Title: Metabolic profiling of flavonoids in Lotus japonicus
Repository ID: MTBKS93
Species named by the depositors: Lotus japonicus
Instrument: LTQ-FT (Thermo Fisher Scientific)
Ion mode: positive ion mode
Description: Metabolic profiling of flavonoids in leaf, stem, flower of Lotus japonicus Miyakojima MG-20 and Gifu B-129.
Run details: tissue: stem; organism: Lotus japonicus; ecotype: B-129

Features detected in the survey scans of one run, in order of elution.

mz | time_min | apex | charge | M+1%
352.1587 | 33.28 | 3.6e4 | - | -
540.1896 | 33.28 | 1.7e4 | - | -
378.0349 | 33.29 | 5.7e4 | - | -
642.2392 | 33.29 | 1.6e4 | - | -
249.2058 | 33.32 | 3.9e4 | - | -
562.2128 | 33.32 | 2.7e4 | - | -
550.8483 | 33.32 | 1.8e4 | - | -
818.9173 | 33.33 | 2.9e4 | - | -
352.1601 | 33.36 | 3.3e4 | - | -
810.3911 | 33.37 | 4.6e4 | - | -
714.2602 | 33.38 | 2.2e4 | 1 | 40
404.1550 | 33.40 | 2.8e4 | - | -
409.1118 | 33.41 | 3.3e4 | - | -
378.0349 | 33.41 | 6.1e4 | - | -
786.2810 | 33.41 | 3.7e4 | - | -
266.2324 | 33.43 | 4.3e4 | - | -
249.2059 | 33.43 | 3.4e4 | - | -
816.9626 | 33.44 | 3.8e4 | - | -
814.9685 | 33.44 | 2.6e4 | - | -
746.2863 | 33.44 | 2.3e4 | 1 | 36
380.0319 | 33.46 | 2.3e4 | - | -
550.8480 | 33.46 | 2.1e4 | - | -
814.9676 | 33.48 | 2.6e4 | - | -
252.0865 | 33.51 | 2.2e4 | - | -
559.3620 | 33.51 | 2.0e4 | 1 | 31
380.0346 | 33.52 | 5.4e4 | - | -
609.2683 | 33.52 | 1.9e4 | - | -
862.2969 | 33.54 | 3.2e4 | 1 | 39
260.1113 | 33.55 | 2.7e4 | - | -
249.2059 | 33.55 | 3.8e4 | 1 | 23
378.0350 | 33.58 | 6.4e4 | - | -
271.1877 | 33.58 | 2.1e4 | - | -
609.2684 | 33.58 | 1.7e4 | - | -
376.0379 | 33.60 | 6.2e4 | - | -
249.2057 | 33.63 | 3.9e4 | - | -
271.1878 | 33.63 | 1.8e4 | - | -
814.9623 | 33.64 | 2.6e4 | - | -
816.9592 | 33.64 | 2.5e4 | - | -
250.2090 | 33.67 | 4.4e4 | - | -
266.2324 | 33.68 | 4.8e4 | - | -
249.2058 | 33.69 | 3.9e4 | - | -
352.1598 | 33.69 | 2.2e4 | - | -
1126.6342 | 33.70 | 3.7e4 | - | -
1101.6549 | 33.71 | 2.1e4 | - | -
510.1790 | 33.71 | 1.7e4 | - | -
869.2705 | 33.73 | 1.8e4 | - | -
551.3517 | 33.75 | 4.1e4 | - | -
379.0374 | 33.78 | 3.5e4 | - | -
617.1355 | 33.81 | 5.7e4 | - | -
625.1760 | 33.83 | 1.8e4 | - | -
596.1570 | 33.87 | 7.4e4 | - | -
393.1754 | 33.87 | 2.3e4 | - | -
633.1215 | 33.88 | 5.2e4 | - | -
598.1736 | 33.90 | 2.6e4 | - | -
1243.2428 | 33.91 | 5.5e4 | 1 | 64
1227.2796 | 33.91 | 5.4e4 | 1 | 62
1209.2994 | 33.91 | 3.5e4 | - | -
298.0843 | 33.93 | 7.1e4 | - | -
911.2182 | 33.93 | 6.5e4 | 2 | 94
249.2059 | 33.93 | 4.4e4 | - | -
614.6411 | 33.93 | 3.6e4 | - | -
605.6541 | 33.93 | 3.3e4 | 2 | 66
433.1128 | 33.93 | 2.6e4 | - | -
596.1574 | 33.94 | 1.0e5 | - | -
1189.3236 | 33.94 | 7.0e4 | 1 | 55
1208.2971 | 33.94 | 5.3e4 | 2 | 94
1206.3506 | 33.94 | 3.9e4 | 1 | 41
1203.4387 | 33.94 | 3.8e4 | 1 | 69
1251.2366 | 33.94 | 2.7e4 | 1 | 73
622.1260 | 33.94 | 2.4e4 | - | -
1214.3144 | 33.94 | 2.3e4 | - | -
1209.8023 | 33.94 | 2.2e4 | - | -
815.9912 | 33.94 | 2.0e4 | - | -
266.2324 | 33.96 | 4.0e4 | - | -
540.1892 | 33.96 | 1.6e4 | - | -
679.1187 | 33.98 | 2.0e4 | 1 | 37
434.1138 | 33.98 | 1.8e4 | - | -
1101.6543 | 33.99 | 1.7e4 | - | -
410.2021 | 34.01 | 1.9e4 | 1 | 29
614.1386 | 34.01 | 4.8e4 | - | -
378.0349 | 34.02 | 6.2e4 | - | -
816.9569 | 34.03 | 2.3e4 | - | -
249.2059 | 34.04 | 3.2e4 | - | -
266.2324 | 34.05 | 4.7e4 | 1 | 16
271.1879 | 34.08 | 2.2e4 | - | -
841.2392 | 34.08 | 1.7e4 | 1 | 44
586.2502 | 34.09 | 2.9e4 | - | -
617.1356 | 34.11 | 1.1e5 | - | -
380.0314 | 34.11 | 6.9e4 | - | -
1140.6078 | 34.11 | 3.6e4 | - | -
249.2058 | 34.11 | 3.6e4 | 1 | 15
562.3335 | 34.13 | 2.1e4 | - | -
271.1878 | 34.16 | 2.1e4 | - | -
551.8550 | 34.19 | 2.4e4 | - | -
266.2324 | 34.19 | 4.2e4 | - | -
568.2957 | 34.19 | 1.6e4 | - | -
460.1449 | 34.21 | 1.6e4 | - | -
1140.6107 | 34.22 | 5.3e4 | - | -
249.2059 | 34.24 | 3.6e4 | - | -
586.2519 | 34.28 | 4.8e4 | - | -
1109.6633 | 34.28 | 1.7e4 | - | -
378.0349 | 34.29 | 6.0e4 | - | -
647.1587 | 34.29 | 2.6e4 | - | -
1241.3162 | 34.29 | 2.2e4 | 1 | 55
312.5884 | 34.29 | 2.0e4 | 2 | 31
449.1086 | 34.31 | 5.3e4 | - | -
379.0383 | 34.31 | 2.9e4 | - | -
297.5821 | 34.32 | 6.1e4 | - | -
1125.6384 | 34.33 | 1.1e5 | - | -
1211.3058 | 34.33 | 4.4e4 | 1 | 55
271.1878 | 34.33 | 2.3e4 | - | -
376.0378 | 34.35 | 6.1e4 | - | -
249.2058 | 34.35 | 3.9e4 | - | -
1189.3239 | 34.37 | 5.4e4 | 1 | 54
1229.3916 | 34.37 | 4.4e4 | 1 | 63
1328.4657 | 34.37 | 2.3e4 | - | -
378.0349 | 34.38 | 6.2e4 | - | -
335.1357 | 34.38 | 5.5e4 | 2 | 30
1269.3838 | 34.38 | 5.1e4 | 1 | 66
317.6171 | 34.38 | 3.0e4 | 2 | 37
335.1327 | 34.38 | 2.4e4 | 2 | 69
503.1912 | 34.38 | 2.0e4 | - | -
298.0848 | 34.38 | 1.9e4 | - | -
1139.6073 | 34.39 | 6.0e4 | - | -
1322.5068 | 34.40 | 6.7e4 | 1 | 77
691.1998 | 34.40 | 2.8e4 | 1 | 45
1327.4627 | 34.40 | 2.7e4 | - | -
376.0379 | 34.41 | 6.8e4 | - | -
266.2324 | 34.41 | 4.1e4 | - | -
1261.5171 | 34.41 | 2.6e4 | 1 | 74
490.2282 | 34.43 | 2.9e4 | 1 | 27
947.3285 | 34.43 | 1.9e4 | - | -
510.2180 | 34.47 | 3.3e4 | 1 | 31
249.2059 | 34.49 | 4.3e4 | - | -
295.0923 | 34.49 | 2.1e4 | - | -
495.2069 | 34.50 | 2.1e4 | - | -
271.1877 | 34.51 | 1.8e4 | - | -
818.9177 | 34.53 | 1.9e4 | - | -
376.0379 | 34.55 | 6.7e4 | - | -
378.0349 | 34.55 | 6.6e4 | - | -
249.2059 | 34.55 | 3.9e4 | 1 | 19
732.3071 | 34.55 | 2.2e4 | 1 | 29
1102.6591 | 34.55 | 1.7e4 | - | -
741.2234 | 34.58 | 7.4e4 | 1 | 41
510.1792 | 34.60 | 2.4e4 | - | -
247.1297 | 34.60 | 2.0e4 | - | -
495.2628 | 34.62 | 5.7e4 | - | -
428.1662 | 34.62 | 3.6e4 | 1 | 19
515.1888 | 34.62 | 1.9e4 | - | -
459.2224 | 34.63 | 8.0e4 | 1 | 32
477.2329 | 34.63 | 2.5e4 | - | -
411.1366 | 34.64 | 9.3e4 | - | -
515.1801 | 34.64 | 4.8e4 | - | -
539.1470 | 34.64 | 1.9e4 | - | -
559.3619 | 34.65 | 1.9e4 | - | -
271.1878 | 34.65 | 1.9e4 | - | -
933.2655 | 34.66 | 4.6e4 | 1 | 49
249.2058 | 34.66 | 4.0e4 | - | -
266.2324 | 34.68 | 4.4e4 | - | -
565.1447 | 34.73 | 5.3e4 | - | -
282.5776 | 34.73 | 3.6e4 | 2 | 28
567.1615 | 34.73 | 1.6e4 | - | -
587.1369 | 34.74 | 4.4e4 | 1 | 28
1151.2839 | 34.74 | 4.4e4 | 1 | 62
249.2058 | 34.74 | 3.4e4 | 1 | 19
271.1877 | 34.74 | 2.2e4 | - | -
609.2685 | 34.76 | 1.7e4 | - | -
1125.6426 | 34.77 | 1.1e5 | - | -
266.2324 | 34.79 | 4.7e4 | - | -
1238.5790 | 34.80 | 2.3e4 | 1 | 71
814.2758 | 34.80 | 1.9e4 | - | -
378.0349 | 34.82 | 5.9e4 | - | -
814.9661 | 34.83 | 3.7e4 | - | -
903.2547 | 34.85 | 3.1e4 | 1 | 60
271.1878 | 34.85 | 2.2e4 | - | -
896.2005 | 34.87 | 3.1e4 | 1 | 39
1126.6181 | 34.88 | 4.1e4 | - | -
266.2324 | 34.88 | 4.1e4 | 1 | 17
700.2809 | 34.90 | 5.6e4 | - | -
377.0396 | 34.91 | 4.6e4 | - | -
681.2763 | 34.91 | 5.7e4 | 1 | 36
249.2059 | 34.91 | 3.6e4 | - | -
701.2842 | 34.93 | 1.7e4 | - | -
779.2365 | 34.94 | 2.9e4 | 1 | 41
611.1468 | 34.95 | 6.5e4 | - | -
1139.6047 | 34.95 | 5.4e4 | - | -
548.2292 | 34.95 | 3.9e4 | - | -
816.9568 | 34.95 | 3.3e4 | - | -
266.2324 | 34.96 | 4.5e4 | - | -
784.2656 | 34.96 | 1.9e4 | 1 | 46
492.2440 | 34.98 | 2.0e4 | - | -
1140.6169 | 34.98 | 4.8e4 | - | -
846.2654 | 34.99 | 1.7e4 | - | -
249.2058 | 35.01 | 3.8e4 | - | -
1101.6545 | 35.01 | 2.2e4 | 1 | 74
559.3619 | 35.01 | 1.8e4 | - | -
571.2358 | 35.01 | 1.7e4 | - | -
373.2238 | 35.02 | 2.4e4 | - | -
818.9644 | 35.02 | 1.8e4 | - | -
549.2540 | 35.02 | 8.3e4 | 1 | 27
